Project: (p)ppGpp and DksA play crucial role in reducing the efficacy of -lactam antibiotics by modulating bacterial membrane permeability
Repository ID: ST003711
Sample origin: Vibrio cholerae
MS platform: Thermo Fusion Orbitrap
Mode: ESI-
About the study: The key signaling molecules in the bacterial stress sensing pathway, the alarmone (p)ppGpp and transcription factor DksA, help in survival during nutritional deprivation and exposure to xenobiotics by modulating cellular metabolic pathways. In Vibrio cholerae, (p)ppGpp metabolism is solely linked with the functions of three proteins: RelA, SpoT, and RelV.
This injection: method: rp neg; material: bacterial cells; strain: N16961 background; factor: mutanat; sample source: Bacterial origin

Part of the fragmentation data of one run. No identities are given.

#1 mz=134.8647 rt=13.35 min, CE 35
mass/charge|norm. int.
67.0925|52
72.9960|44
86.0414|45
89.0240|100
127.8254|52
134.8647|97

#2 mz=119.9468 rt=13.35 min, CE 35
mass/charge|norm. int.
52.2699|9
61.9880|100
70.2422|11
75.5359|11
85.4529|10
104.0644|10
106.4729|10
112.7962|10

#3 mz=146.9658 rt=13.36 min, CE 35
mass/charge|norm. int.
61.9881|100

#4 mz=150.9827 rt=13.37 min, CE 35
mass/charge|norm. int.
63.0028|80
94.9926|51
102.9298|31
106.9925|100
112.1229|36

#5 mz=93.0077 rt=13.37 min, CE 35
mass/charge|norm. int.
55.6797|80
65.2573|100
69.1807|81

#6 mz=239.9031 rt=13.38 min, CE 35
mass/charge|norm. int.
60.5422|72
88.3930|100
102.0900|82
106.5100|72
108.3649|79
183.8256|85
189.1784|78
234.4578|88

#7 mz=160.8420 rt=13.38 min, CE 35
mass/charge|norm. int.
66.0946|57
114.1560|58
132.9803|79
160.8414|100

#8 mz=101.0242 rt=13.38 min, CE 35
mass/charge|norm. int.
51.4512|80
51.8645|89
55.2941|87
56.0634|78
60.4895|93
65.7471|77
66.3069|74
67.7245|78
68.2998|79
89.2629|75
97.3880|91
99.1177|78
99.4783|100

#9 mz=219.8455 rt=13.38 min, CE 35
mass/charge|norm. int.
52.9939|79
99.9448|100
106.9925|84
150.9824|100

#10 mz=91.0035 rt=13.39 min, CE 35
mass/charge|norm. int.
64.3963|100
67.8356|83
87.9761|94

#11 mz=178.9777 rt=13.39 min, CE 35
mass/charge|norm. int.
67.0441|4
90.9978|100
94.9924|5
109.0080|4
134.9876|98
136.0769|5
165.1551|4
178.9773|10

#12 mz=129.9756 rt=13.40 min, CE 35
mass/charge|norm. int.
61.9881|100

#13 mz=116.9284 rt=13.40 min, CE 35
mass/charge|norm. int.
73.0291|17
73.9890|5
99.9255|100
116.9282|79

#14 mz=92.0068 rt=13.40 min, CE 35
mass/charge|norm. int.
52.3449|100
54.5169|86
55.8100|74
60.6035|77

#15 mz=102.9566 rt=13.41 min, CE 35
mass/charge|norm. int.
53.7584|97
66.2748|100
69.0463|97
75.5440|89

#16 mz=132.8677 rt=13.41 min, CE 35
mass/charge|norm. int.
60.6349|27
63.3590|27
70.2273|31
70.4036|27
79.7638|27
106.2785|28
113.3416|27
130.9959|29
132.8672|100

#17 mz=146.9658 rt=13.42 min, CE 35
mass/charge|norm. int.
61.9881|100

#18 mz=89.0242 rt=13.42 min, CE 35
mass/charge|norm. int.
86.2242|18
89.0241|100

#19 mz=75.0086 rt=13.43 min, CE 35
mass/charge|norm. int.
60.6257|21
65.8505|19
69.1883|21
71.1220|17
75.0085|100

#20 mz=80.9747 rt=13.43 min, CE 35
mass/charge|norm. int.
76.1413|100

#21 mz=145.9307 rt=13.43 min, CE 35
mass/charge|norm. int.
51.2800|22
59.3155|24
60.8114|24
61.9879|100
65.5582|24
67.5654|22
75.1310|24
83.0499|29
84.3016|35
91.6643|29
93.7841|25
117.7554|27
118.6459|23
122.6059|23
141.0971|26

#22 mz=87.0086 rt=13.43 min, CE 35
mass/charge|norm. int.
52.6844|83
56.9362|81
58.2355|100
62.0161|100
66.2328|83
72.3952|77
76.2924|73

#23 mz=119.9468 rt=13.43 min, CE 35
mass/charge|norm. int.
60.8862|10
61.9880|100
69.9096|9
84.0990|9

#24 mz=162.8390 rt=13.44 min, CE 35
mass/charge|norm. int.
61.9880|100
63.2095|81
73.2095|74
77.1567|73
94.2436|61
156.5102|68
160.6958|65
162.8383|90

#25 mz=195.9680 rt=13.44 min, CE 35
mass/charge|norm. int.
50.0724|9
61.9880|100
88.9631|9
91.1208|11
112.8394|9
149.9985|16
160.8415|17

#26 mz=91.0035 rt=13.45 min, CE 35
mass/charge|norm. int.
55.1073|100
55.9817|93
60.0617|96
82.4193|87
89.0335|87

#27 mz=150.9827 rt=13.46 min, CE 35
mass/charge|norm. int.
63.0028|100
94.9926|51

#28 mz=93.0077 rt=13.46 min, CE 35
mass/charge|norm. int.
54.5828|75
65.7471|70
69.5050|82
72.3053|100
76.2416|79

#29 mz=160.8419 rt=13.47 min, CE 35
mass/charge|norm. int.
56.7815|44
57.6953|47
65.4875|39
81.2901|53
93.4522|41
96.3921|43
121.2582|47
126.4404|43
132.9812|45
146.1877|44
160.8418|100

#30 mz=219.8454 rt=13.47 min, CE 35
mass/charge|norm. int.
56.0369|69
58.0835|73
106.9926|100
115.8583|75
129.8667|89
137.8272|85
176.0477|78
